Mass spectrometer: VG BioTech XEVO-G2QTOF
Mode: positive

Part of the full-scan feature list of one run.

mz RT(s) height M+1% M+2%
163.036 486 1.4e2 - -
171.142 487 1.3e2 - -
431.228 487 4.5e2 - -
129.126 487 2.9e2 - -
156.991 487 2.6e2 - -
523.204 487 2.5e2 - -
199.167 487 2.0e2 - -
432.225 488 2.2e2 - -
149.930 488 1.8e2 - -
282.599 488 1.6e2 - -
419.258 489 8.5e2 - -
269.191 489 5.4e2 - -
493.233 489 4.3e2 - -
139.986 489 3.8e2 - -
130.050 489 2.8e2 - -
91.503 489 2.3e2 - -
501.344 489 2.2e2 - -
279.232 489 1.7e2 - -
471.289 490 5.1e2 - -
157.999 490 2.6e2 - -
500.351 490 2.5e2 - -
268.179 490 2.3e2 - -
494.243 490 1.9e2 - -
525.331 490 1.5e2 - -
507.211 491 3.9e2 - -
433.239 491 2.6e2 40 -
940.549 491 2.4e2 - -
421.271 491 2.1e2 - -
455.278 491 2.1e2 - -
413.206 491 1.7e2 - -
289.121 491 1.6e2 - -
247.153 491 1.3e2 - -
265.157 491 8.5e2 - -
451.246 491 8.3e2 - -
498.320 491 7.7e2 - -
407.219 491 4.3e2 - -
401.243 491 2.3e2 - -
512.297 491 2.0e2 - -
537.328 491 1.9e2 - -
539.301 491 1.7e2 - -
959.487 491 1.5e2 - -
273.107 491 1.5e2 - -
507.217 492 4.4e2 - -
439.288 492 2.8e2 - -
263.122 492 2.8e2 - -
454.249 492 2.2e2 - -
267.181 492 2.1e2 - -
923.555 492 2.0e2 - -
391.260 492 1.8e2 - -
553.329 492 1.7e2 - -
115.961 492 1.3e2 - -
417.245 493 2.6e2 - -
234.190 493 2.1e2 - -
135.116 493 1.9e2 - -
251.202 494 4.5e2 - -
272.111 494 2.5e2 - -
504.329 494 2.5e2 - -
515.328 494 2.0e2 - -
470.249 494 1.4e2 - -
130.964 494 1.3e2 - -
504.317 494 3.6e2 - -
272.107 494 3.6e2 - -
149.132 494 2.8e2 - -
758.563 494 1.6e2 - -
269.188 495 5.3e2 - -
308.234 495 2.6e2 - -
295.209 495 2.5e2 - -
263.625 495 1.9e2 - -
488.294 495 1.5e2 - -
110.019 495 3.0e2 - -
327.248 495 1.8e2 - -
516.326 495 1.4e2 - -
498.324 495 5.4e2 - -
90.505 495 4.5e2 - -
483.230 495 3.6e2 - -
190.956 495 2.1e2 - -
532.332 495 1.8e2 - -
267.176 496 4.0e2 - -
490.311 496 2.8e2 - -
511.252 496 2.8e2 - -
518.348 496 3.2e2 - -
121.066 496 1.6e2 - -
470.287 498 3.9e2 - -
455.282 498 2.5e2 - -
171.105 498 2.1e2 - -
211.168 498 1.5e2 - -
130.967 498 1.3e2 - -
285.181 498 5.6e2 22 -
267.167 498 2.9e2 - -
171.101 498 2.9e2 - -
498.334 498 2.1e2 - -
147.931 498 2.0e2 - -
142.125 498 1.8e2 - -
153.125 498 1.4e2 - -
148.056 498 1.6e2 - -
223.986 498 1.5e2 - -
94.045 498 1.3e2 - -
139.993 498 1.5e2 - -
125.093 498 1.4e2 - -
195.992 498 1.3e2 - -
518.340 499 2.4e2 - -
511.247 499 2.2e2 - -
130.007 499 1.8e2 - -
471.284 499 1.7e2 - -
419.258 499 2.9e2 29 -
165.981 499 1.8e2 - -
169.087 499 3.1e2 - -
112.519 499 2.7e2 - -
111.521 499 5.6e2 - -
199.168 499 3.4e2 - -
139.986 499 3.4e2 - -
435.258 499 2.0e2 - -
110.021 499 2.0e2 - -
171.149 499 1.7e2 - -
176.090 499 1.4e2 - -
163.039 500 2.1e2 - -
297.241 500 1.9e2 - -
128.952 500 1.3e2 - -
111.118 500 3.4e2 - -
295.229 500 3.3e2 - -
186.980 500 2.4e2 - -
111.114 500 2.6e2 - -
269.208 500 2.3e2 - -
130.052 500 1.8e2 - -
169.083 500 2.7e2 - -
131.533 500 2.0e2 - -
405.282 500 2.0e2 - -
182.960 500 1.5e2 - -
158.963 501 2.5e2 - -
149.928 501 2.0e2 - -
223.990 501 1.9e2 - -
353.207 501 1.3e2 - -
158.003 501 3.0e2 - -
110.020 501 2.0e2 - -
453.256 501 2.8e2 - -
419.248 502 1.5e2 - -
325.234 502 5.9e2 - -
437.265 502 3.3e2 - -
515.322 502 3.0e2 - -
297.247 502 2.5e2 - -
141.984 502 2.1e2 - -
706.337 502 1.8e2 - -
499.311 502 1.5e2 - -
251.200 502 1.4e2 - -
367.657 502 6.7e2 - -
325.238 502 5.9e2 - -
525.237 502 3.7e2 - -
199.168 502 2.4e2 - -
469.256 502 1.7e2 - -
583.221 502 1.5e2 - -
695.394 503 3.7e2 - -
677.373 503 3.7e2 25 -
233.192 503 3.4e2 - -
443.309 503 3.3e2 - -
705.847 503 3.0e2 - -
716.356 503 3.0e2 - -
455.277 503 2.6e2 - -
295.227 503 2.4e2 - -
365.651 503 1.5e2 - -
368.143 503 6.0e2 33 -
350.175 503 3.3e2 49 -
525.253 503 2.3e2 - -
659.368 504 7.8e2 46 -
705.336 504 4.4e2 - -
281.249 504 3.6e2 - -
368.655 504 2.3e2 - -
532.322 504 2.1e2 - -
233.188 504 1.9e2 - -
366.148 504 1.6e2 - -
309.205 504 1.4e2 - -
267.175 505 6.1e2 - -
453.269 505 3.3e2 - -
516.330 505 2.5e2 53 -
153.130 505 1.4e2 - -
156.994 505 1.5e2 - -
449.229 505 1.5e2 - -
279.234 508 2.8e2 - -
281.245 508 2.4e2 - -
163.038 508 2.0e2 - -
148.060 509 2.2e2 - -
265.155 509 1.7e2 - -
130.009 509 1.6e2 - -
131.536 509 1.4e2 - -
484.307 510 2.7e2 - -
471.297 510 2.0e2 - -
213.189 510 1.3e2 - -
491.220 510 7.4e2 - -
171.148 510 1.6e2 - -
418.239 511 2.9e2 - -
337.276 511 2.8e2 - -
556.283 511 2.3e2 - -
270.651 511 2.1e2 - -
452.232 511 1.7e2 - -
288.625 511 1.6e2 - -
499.326 512 6.2e2 - -
399.227 512 2.1e2 - -
190.958 512 1.9e2 - -
223.987 512 1.7e2 - -
268.181 512 1.3e2 - -
492.272 512 7.4e2 30 -
452.243 512 5.7e2 - -
470.289 512 5.3e2 - -
240.101 512 3.3e2 - -
758.586 512 1.3e2 - -
412.212 513 3.1e2 - -
184.073 513 2.6e2 - -
112.517 513 2.6e2 - -
456.288 513 2.0e2 - -
141.984 513 1.7e2 - -
181.119 513 1.5e2 - -
471.280 513 1.5e2 - -
267.174 513 6.6e2 - -
297.242 513 3.0e2 - -
500.321 513 2.1e2 - -
135.085 513 1.4e2 - -
261.220 515 3.6e2 - -
279.233 515 3.6e2 - -
353.268 516 7.7e2 30 -
186.980 516 2.7e2 - -
368.142 516 1.4e2 - -
163.041 516 1.4e2 - -
135.080 517 2.5e2 - -
367.146 517 2.7e2 - -
506.321 517 1.9e2 - -
182.964 517 1.7e2 - -
337.283 517 1.5e2 - -
447.251 517 1.3e2 - -
453.269 517 1.9e2 - -
227.201 517 1.3e2 - -
139.985 518 2.7e2 - -
227.203 518 2.5e2 - -
515.320 518 1.9e2 - -
140.996 518 1.6e2 - -
195.995 518 1.6e2 - -
251.138 519 1.4e2 - -
476.267 519 6.6e2 - -
149.933 519 1.7e2 - -
275.199 519 7.1e2 - -
188.955 519 2.8e2 - -
158.001 519 2.8e2 - -
297.245 520 3.0e2 - -
342.294 520 1.5e2 - -
130.008 520 1.6e2 - -
199.171 520 1.4e2 - -
158.961 520 2.8e2 - -
281.250 520 2.0e2 - -
338.275 520 1.6e2 - -
160.983 520 1.4e2 - -
514.313 521 3.8e2 - -
121.066 521 1.7e2 - -
470.274 521 1.5e2 - -
293.208 521 5.3e2 - -
130.049 521 2.6e2 - -
507.221 521 2.3e2 - -
514.323 521 3.7e2 36 -
337.274 521 3.6e2 - -
335.260 521 3.1e2 - -
156.990 522 2.6e2 - -
141.982 522 2.4e2 - -
147.077 522 1.6e2 - -
186.978 522 1.4e2 - -
492.270 522 1.6e2 - -
472.305 522 3.3e2 - -
91.504 522 2.5e2 - -
438.268 522 2.4e2 - -
109.521 522 1.6e2 - -
171.150 522 1.5e2 - -
121.062 522 1.4e2 - -
498.315 522 1.3e2 - -
437.282 523 2.9e2 - -
186.984 523 1.9e2 - -
452.241 523 1.7e2 - -
149.930 523 1.8e2 - -
455.285 524 2.5e2 - -
90.506 525 4.6e2 - -
223.988 525 2.9e2 - -
182.962 525 1.4e2 - -
169.086 525 3.9e2 - -
523.275 525 2.2e2 47 -
91.500 525 1.7e2 - -
121.065 525 1.3e2 - -
112.518 526 2.8e2 - -
148.066 526 1.4e2 - -
419.247 526 1.3e2 - -
494.323 526 4.6e2 38 -
500.337 527 3.2e2 41 -
337.278 527 1.7e2 - -
281.252 527 1.6e2 - -
140.996 527 2.3e2 - -
131.534 527 1.7e2 - -
130.010 527 1.6e2 - -
456.271 527 1.5e2 - -
469.266 527 1.9e2 - -
115.961 527 1.5e2 - -
235.205 528 1.7e2 - -
195.992 528 1.5e2 - -
112.521 528 2.4e2 - -
283.260 528 1.3e2 - -
437.271 528 4.9e2 - -
383.197 528 2.0e2 - -
527.264 528 2.4e2 - -
523.273 528 1.4e2 - -
500.325 529 2.0e2 - -
419.266 529 1.8e2 - -
251.198 529 1.7e2 - -
419.259 529 3.5e2 - -
147.931 529 1.7e2 - -
455.284 529 6.6e2 - -
494.322 529 2.8e2 - -
217.193 529 1.8e2 - -
184.985 529 7.0e2 - -
327.256 529 2.1e2 - -
171.148 529 2.0e2 - -
158.005 529 1.9e2 - -
140.994 529 1.7e2 - -
438.266 529 1.7e2 - -
111.521 529 6.5e2 - -
186.978 529 2.5e2 - -
279.238 529 1.6e2 - -
309.240 530 1.8e2 - -
335.258 530 1.7e2 - -
519.330 530 1.3e2 - -
147.077 530 1.9e2 - -
142.121 530 1.3e2 - -
382.693 530 3.8e2 - -
121.065 530 2.7e2 - -
500.345 530 1.7e2 - -
188.955 530 1.8e2 - -
295.230 531 3.3e2 - -
190.960 531 2.4e2 - -
275.202 531 2.3e2 - -
472.300 531 1.4e2 - -
297.240 531 2.2e2 - -
451.248 531 4.3e2 - -
382.195 531 2.1e2 - -
131.535 531 2.0e2 - -
131.531 532 1.9e2 - -
130.049 532 4.0e2 - -
267.173 532 2.8e2 - -
148.062 532 2.1e2 - -
116.070 532 1.8e2 - -
169.087 532 3.3e2 - -
452.254 532 1.7e2 - -
156.991 532 1.8e2 - -
190.956 533 1.9e2 - -
329.245 533 1.4e2 - -
158.002 533 2.3e2 - -
297.245 533 2.0e2 - -
532.330 533 1.5e2 - -
101.070 533 1.3e2 - -
169.090 535 4.3e2 - -
113.016 535 2.9e2 - -
110.020 535 2.8e2 - -
91.505 535 2.6e2 - -
158.008 535 1.3e2 - -
439.283 536 2.9e2 - -
223.990 536 2.3e2 - -
149.928 536 1.4e2 - -
251.138 536 2.2e2 - -
139.988 536 4.3e2 - -
160.098 536 1.6e2 - -
176.089 536 1.9e2 - -
293.205 536 1.4e2 - -
295.226 536 1.4e2 - -
156.991 537 2.5e2 - -
94.045 537 1.5e2 - -
186.982 537 2.7e2 - -
138.055 537 1.4e2 - -
169.079 537 1.5e2 - -
169.084 538 2.2e2 - -
142.124 538 1.4e2 - -
213.186 538 1.3e2 - -
368.156 538 1.9e2 - -
158.986 538 1.5e2 - -
91.506 538 2.7e2 - -
293.212 538 2.4e2 - -
169.088 538 2.3e2 - -
188.959 538 2.0e2 - -
355.286 538 1.6e2 - -
141.981 538 1.6e2 - -
382.194 539 4.2e2 42 -
263.238 539 1.4e2 - -
153.127 539 1.4e2 - -
148.056 539 1.3e2 - -
277.214 539 2.9e2 - -
251.143 539 1.3e2 - -
190.957 539 1.6e2 - -
281.246 540 2.1e2 - -
90.506 540 5.1e2 - -
112.519 540 3.0e2 - -
382.189 540 2.9e2 - -
227.201 540 1.8e2 - -
94.044 540 1.8e2 - -
335.205 540 1.6e2 - -
195.993 540 1.4e2 - -
142.992 540 1.4e2 - -
101.071 540 1.3e2 - -
91.503 540 2.2e2 - -
520.263 540 2.1e2 - -
85.076 540 1.6e2 - -
